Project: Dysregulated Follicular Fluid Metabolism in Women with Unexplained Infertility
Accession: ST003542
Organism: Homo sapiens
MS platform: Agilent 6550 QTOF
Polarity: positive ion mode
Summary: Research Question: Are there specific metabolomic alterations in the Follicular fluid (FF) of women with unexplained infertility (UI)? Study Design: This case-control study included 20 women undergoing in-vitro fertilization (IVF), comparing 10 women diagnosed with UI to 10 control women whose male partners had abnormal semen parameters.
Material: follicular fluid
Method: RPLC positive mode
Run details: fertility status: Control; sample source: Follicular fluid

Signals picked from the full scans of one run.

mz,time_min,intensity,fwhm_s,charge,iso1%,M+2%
226.1024,3.84,1.8e3,44,-,-,-
198.1170,3.84,1.4e3,16,-,-,-
149.0668,3.84,1.3e3,42,-,-,-
133.9692,3.84,9.0e2,55,-,-,-
106.0667,3.84,8.5e2,32,-,-,-
191.0116,3.91,6.5e3,307,1,12,42
223.0432,3.91,3.8e3,46,-,-,-
124.0403,3.91,1.5e3,49,-,-,-
127.0545,3.91,1.2e3,20,-,-,-
198.0022,3.91,9.5e2,85,-,-,-
148.0505,3.91,9.5e2,24,-,-,-
134.1002,3.91,8.7e2,20,-,-,-
104.0690,3.91,7.7e2,26,-,-,-
136.0392,3.91,7.6e2,26,-,-,-
201.1063,3.96,7.3e3,32,-,-,-
247.1034,3.96,3.5e3,84,-,-,-
183.0996,3.96,2.6e3,59,-,-,-
185.1134,3.96,2.1e3,30,-,-,-
239.0797,3.96,1.9e3,100,-,-,-
150.1098,3.96,1.5e3,42,-,-,-
131.0676,3.96,1.4e3,35,-,-,-
159.0627,3.96,1.3e3,34,-,-,-
122.0632,3.96,1.0e3,19,-,-,-
262.1601,3.96,1.0e3,35,-,-,-
219.1029,3.96,9.7e2,23,-,-,-
295.1200,3.96,7.8e2,23,-,-,-
218.1716,3.99,1.2e4,32,1,15,-
130.0844,3.99,1.0e4,47,-,-,-
177.0369,3.99,8.7e3,34,-,-,-
313.1593,3.99,3.5e3,76,-,-,-
178.0851,3.99,2.6e3,30,-,-,-
268.1009,3.99,1.9e3,20,-,-,-
152.0519,3.99,1.8e3,49,-,-,-
187.0919,3.99,1.8e3,24,-,-,-
178.0357,3.99,1.5e3,32,-,-,-
122.0077,3.99,1.5e3,32,-,-,-
237.1083,3.99,1.4e3,37,-,-,-
200.1614,3.99,1.4e3,57,-,-,-
309.2340,3.99,1.4e3,30,-,-,-
303.1304,3.99,1.3e3,24,-,-,-
257.1416,3.99,1.3e3,31,-,-,-
243.1169,3.99,1.2e3,35,-,-,-
228.1222,3.99,1.0e3,24,-,-,-
213.1180,3.99,9.6e2,28,-,-,-
286.1967,3.99,8.7e2,18,-,-,-
192.0714,3.99,8.7e2,35,-,-,-
211.0427,3.99,8.5e2,42,-,-,-
255.1565,3.99,8.3e2,19,-,-,-
307.1137,3.99,8.1e2,19,-,-,-
258.1268,3.99,7.8e2,20,-,-,-
242.1370,3.99,7.4e2,20,-,-,-
249.1433,4.04,1.4e4,39,1,11,-
215.0859,4.04,1.1e4,25,-,-,-
172.0940,4.04,4.9e3,28,-,-,-
277.1723,4.04,4.5e3,20,1,24,-
205.0327,4.04,4.4e3,30,-,-,-
203.0816,4.04,4.4e3,32,-,-,-
215.1233,4.04,4.1e3,40,-,-,-
376.2277,4.04,4.1e3,24,1,25,-
352.2280,4.04,3.2e3,25,-,-,-
260.1455,4.04,3.1e3,27,-,-,-
109.0730,4.04,3.0e3,42,-,-,-
295.1589,4.04,2.7e3,32,-,-,-
254.0964,4.04,2.5e3,20,-,-,-
115.0729,4.04,2.3e3,144,-,-,-
163.1118,4.04,2.2e3,39,-,-,-
101.0406,4.04,2.0e3,24,-,-,-
211.0917,4.04,2.0e3,35,-,-,-
193.0465,4.04,2.0e3,70,-,-,-
269.1360,4.04,1.9e3,47,-,-,-
185.1288,4.04,1.9e3,47,-,-,-
173.0755,4.04,1.8e3,35,-,-,-
267.1624,4.04,1.7e3,42,-,-,-
113.1051,4.04,1.6e3,67,-,-,-
214.1410,4.04,1.5e3,28,-,-,-
281.1348,4.04,1.5e3,50,-,-,-
183.1448,4.04,1.5e3,32,-,-,-
251.1586,4.04,1.4e3,30,-,-,-
245.0246,4.04,1.3e3,35,-,-,-
287.2657,4.04,1.3e3,25,-,-,-
129.0513,4.04,1.2e3,46,-,-,-
130.1202,4.04,1.2e3,39,-,-,-
336.2338,4.04,1.2e3,18,-,-,-
156.0308,4.04,1.1e3,143,-,-,-
272.1478,4.04,1.1e3,23,-,-,-
241.1418,4.04,1.1e3,28,-,-,-
285.1294,4.04,1.0e3,16,-,-,-
148.0812,4.04,1.0e3,39,-,-,-
173.0534,4.04,9.8e2,121,-,-,-
187.0216,4.04,9.7e2,20,-,-,-
225.0616,4.04,9.2e2,19,-,-,-
241.1012,4.04,8.6e2,27,-,-,-
350.2118,4.04,7.9e2,16,-,-,-
253.1054,4.04,7.7e2,32,-,-,-
235.1663,4.04,7.6e2,28,-,-,-
164.0714,4.04,6.9e2,20,-,-,-
245.1253,4.11,1.3e4,30,1,17,-
184.1303,4.11,4.9e3,44,-,-,-
187.1425,4.11,4.5e3,53,-,-,-
329.1531,4.11,3.9e3,30,1,26,-
133.0988,4.11,3.4e3,42,-,-,-
271.1580,4.11,2.5e3,25,-,-,-
121.0368,4.11,1.1e3,44,-,-,-
159.9702,4.11,1.0e3,172,-,-,-
192.1555,4.11,1.0e3,16,-,-,-
292.0164,4.11,9.1e2,30,-,-,-
294.0134,4.11,8.3e2,35,-,-,-
164.1058,4.17,2.5e3,56,-,-,-
141.0377,4.17,9.3e2,32,-,-,-
174.1570,4.23,3.6e3,27,-,-,-
129.1000,4.23,2.8e3,36,-,-,-
178.0820,4.23,2.4e3,28,-,-,-
254.1920,4.23,1.6e3,24,-,-,-
144.9949,4.23,1.0e3,16,-,-,-
132.0999,4.30,1.2e4,24,-,-,-
319.1322,4.30,8.5e3,28,1,17,-
360.1971,4.30,6.2e3,41,-,-,-
105.0355,4.30,3.9e3,36,-,-,-
146.1153,4.30,3.1e3,31,-,-,-
291.1372,4.30,1.9e3,47,-,-,-
402.2075,4.38,9.1e3,25,1,29,-
172.1303,4.38,5.2e3,70,-,-,-
101.1055,4.38,4.2e3,31,-,-,-
229.0652,4.38,2.2e3,36,-,-,-
450.2633,4.38,1.5e3,27,-,-,-
256.1718,4.44,1.6e4,25,1,18,-
249.1528,4.44,9.7e3,25,-,-,-
277.1005,4.44,8.5e3,25,1,16,-
209.1606,4.44,7.9e3,16,-,-,-
199.1284,4.44,7.5e3,46,-,-,-
139.0498,4.44,5.2e3,28,-,-,-
229.1009,4.44,5.0e3,49,-,-,-
184.0949,4.44,4.7e3,25,-,-,-
340.2915,4.44,3.8e3,25,-,-,-
168.0631,4.44,3.4e3,25,-,-,-
267.1178,4.44,2.8e3,53,-,-,-
235.0685,4.44,2.5e3,28,-,-,-
313.0687,4.44,2.3e3,16,-,-,-
268.1702,4.44,2.0e3,31,-,-,-
139.9860,4.44,1.7e3,229,-,-,-
251.0884,4.44,1.7e3,44,-,-,-
216.1199,4.44,1.5e3,67,-,-,-
232.0932,4.44,1.4e3,38,-,-,-
111.0788,4.50,2.1e4,204,-,-,-
321.1479,4.50,8.7e3,25,1,16,-
195.1180,4.50,8.5e3,47,-,-,-
316.1735,4.50,6.2e3,25,-,-,-
321.1879,4.50,5.7e3,28,1,29,-
258.0734,4.50,5.3e3,25,-,-,-
227.1259,4.50,4.2e3,80,-,-,-
236.0934,4.50,3.8e3,20,-,-,-
287.1579,4.50,3.4e3,33,-,-,-
290.1913,4.50,3.4e3,52,-,-,-
361.1425,4.50,2.9e3,22,-,-,-
303.0081,4.50,2.2e3,20,-,-,-
304.1394,4.50,2.0e3,17,-,-,-
140.0532,4.50,1.5e3,91,-,-,-
221.1495,4.50,1.5e3,46,-,-,-
255.1183,4.50,1.4e3,78,-,-,-
170.1517,4.50,1.2e3,25,-,-,-
281.1017,4.59,1.5e4,23,-,-,-
206.1145,4.59,1.4e4,28,-,-,-
291.1916,4.59,1.1e4,28,-,-,-
193.1203,4.59,7.6e3,74,-,-,-
335.1630,4.59,7.4e3,23,-,-,-
276.1765,4.59,5.9e3,23,-,-,-
274.1615,4.59,5.6e3,28,-,-,-
286.1614,4.59,4.5e3,28,-,-,-
283.1000,4.59,4.3e3,28,-,-,-
169.0881,4.59,3.9e3,33,-,-,-
279.0171,4.59,3.7e3,17,-,-,-
281.0147,4.59,3.6e3,20,-,-,-
184.0516,4.59,3.5e3,16,-,-,-
135.0457,4.59,3.5e3,80,-,-,-
204.1033,4.59,3.4e3,17,-,-,-
127.0733,4.59,3.1e3,98,-,-,-
279.1176,4.59,3.0e3,33,-,-,-
222.1102,4.59,2.8e3,39,-,-,-
193.0830,4.59,2.8e3,44,-,-,-
222.0289,4.59,2.7e3,20,-,-,-
123.0431,4.59,2.7e3,69,-,-,-
287.0519,4.59,2.3e3,51,-,-,-
173.0767,4.59,2.0e3,34,-,-,-
166.1207,4.59,2.0e3,65,-,-,-
314.1349,4.59,2.0e3,63,-,-,-
404.2220,4.59,1.9e3,20,-,-,-
180.0185,4.59,1.8e3,20,-,-,-
327.1367,4.59,1.4e3,25,-,-,-
161.0688,4.59,1.2e3,25,-,-,-
223.1296,4.64,1.2e4,68,1,19,-
213.1441,4.64,1.1e4,28,-,-,-
210.1053,4.64,1.1e4,24,-,-,-
223.1491,4.64,1.0e4,20,-,-,-
116.1044,4.64,9.7e3,35,-,-,-
274.1958,4.64,5.8e3,30,-,-,-
360.2330,4.64,4.0e3,30,-,-,-
118.1207,4.64,3.9e3,16,-,-,-
254.0919,4.64,3.3e3,17,-,-,-
163.0364,4.64,2.2e3,123,-,-,-
276.2127,4.64,2.2e3,30,-,-,-
